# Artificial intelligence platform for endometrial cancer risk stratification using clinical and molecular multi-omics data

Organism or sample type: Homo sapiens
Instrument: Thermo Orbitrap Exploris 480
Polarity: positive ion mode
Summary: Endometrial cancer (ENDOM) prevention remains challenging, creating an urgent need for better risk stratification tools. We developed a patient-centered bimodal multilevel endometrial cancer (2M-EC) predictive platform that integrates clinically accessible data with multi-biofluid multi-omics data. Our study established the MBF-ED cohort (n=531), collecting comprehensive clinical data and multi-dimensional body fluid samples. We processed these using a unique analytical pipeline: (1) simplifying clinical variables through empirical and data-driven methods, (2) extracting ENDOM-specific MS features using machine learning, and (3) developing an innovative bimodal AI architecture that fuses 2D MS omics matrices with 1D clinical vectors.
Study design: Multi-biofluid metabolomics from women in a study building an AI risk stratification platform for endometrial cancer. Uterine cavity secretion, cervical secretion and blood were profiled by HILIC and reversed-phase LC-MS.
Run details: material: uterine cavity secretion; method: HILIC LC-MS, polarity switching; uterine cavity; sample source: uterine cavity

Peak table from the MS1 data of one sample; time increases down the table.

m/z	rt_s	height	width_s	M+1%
277.046	190	4.0e6	5	-
169.043	190	4.0e6	5	-
321.036	190	3.6e6	5	15
377.134	190	2.6e6	4	16
198.022	190	2.6e6	5	-
139.032	190	1.2e6	4	-
137.071	190	1.2e6	6	-
307.021	190	1.1e6	5	-
183.022	190	8.8e5	5	-
200.038	190	8.1e5	5	-
541.450	190	7.8e5	18	-
220.097	190	7.8e5	5	-
156.011	190	7.6e5	3	-
239.103	190	7.6e5	4	-
110.006	190	6.9e5	5	-
873.073	190	5.6e5	7	-
291.026	190	5.3e5	3	-
695.154	190	5.0e6	3	27
213.955	190	4.8e6	3	-
388.946	190	3.7e6	2	-
175.999	190	3.4e6	2	-
139.050	190	3.0e6	3	-
672.526	190	2.8e6	10	-
372.972	190	2.6e6	2	-
404.920	190	2.0e6	2	-
229.929	190	2.0e6	3	-
821.601	190	1.9e6	11	41
848.629	190	1.3e6	10	-
404.997	190	1.2e6	3	-
734.553	190	1.1e6	7	-
389.023	190	1.1e6	5	-
629.503	190	9.9e5	15	-
690.526	190	9.7e5	3	-
345.033	190	9.5e5	5	-
114.037	190	9.3e5	4	-
360.107	190	9.1e5	5	-
652.441	190	7.2e5	10	149
627.467	190	7.1e5	13	-
969.643	190	6.9e5	7	106
892.656	190	6.7e5	11	-
693.475	190	6.4e5	8	-
631.239	190	6.2e5	9	-
331.129	190	5.7e5	19	-
561.396	190	5.5e5	14	-
71.060	190	5.5e5	20	-
165.012	190	5.4e5	5	-
737.502	190	5.3e5	13	-
485.857	190	5.1e5	8	-
496.358	190	4.9e5	5	-
112.039	190	4.8e5	6	-
996.703	190	4.7e5	21	-
816.513	191	3.6e6	5	40
268.089	191	2.6e6	7	-
227.125	191	1.5e6	5	-
348.147	191	1.5e6	3	-
129.066	191	1.3e6	30	-
888.571	191	1.1e6	5	-
619.239	191	9.5e5	6	-
162.066	191	8.8e5	21	-
141.066	191	7.0e5	12	-
472.021	191	7.0e5	7	-
274.274	191	6.6e5	19	-
510.451	191	6.5e5	7	-
162.055	191	6.5e5	11	-
414.358	191	6.0e5	4	-
426.979	191	5.9e5	6	-
149.071	191	5.1e5	21	-
163.062	191	5.0e5	6	-
464.181	191	4.9e5	5	-
247.094	191	4.9e5	9	-
774.557	192	1.8e6	5	50
572.334	192	1.6e6	5	-
458.787	192	1.2e6	7	34
487.995	192	1.1e6	3	-
190.061	192	9.5e5	8	-
482.420	192	7.4e5	4	-
227.086	192	6.7e5	6	-
411.005	192	5.5e5	9	-
679.261	192	3.3e6	9	43
916.568	192	2.6e6	6	44
145.032	192	1.4e6	6	-
991.656	192	9.2e5	5	188
429.318	192	8.6e5	17	-
468.325	192	7.9e5	5	-
484.436	192	6.0e5	3	-
443.323	192	5.9e5	5	-
784.490	192	5.2e5	12	-
190.050	193	4.8e6	7	12
860.539	193	3.8e6	5	58
834.576	193	2.5e6	3	48
112.896	193	2.4e6	11	-
315.134	193	1.4e6	17	-
96.922	193	1.2e6	15	-
751.482	193	1.0e6	5	39
961.598	193	9.7e5	11	-
473.344	193	9.5e5	10	-
780.552	193	9.2e5	19	-
882.519	193	4.7e5	3	-
226.082	194	5.7e6	8	-
162.058	194	5.5e6	5	-
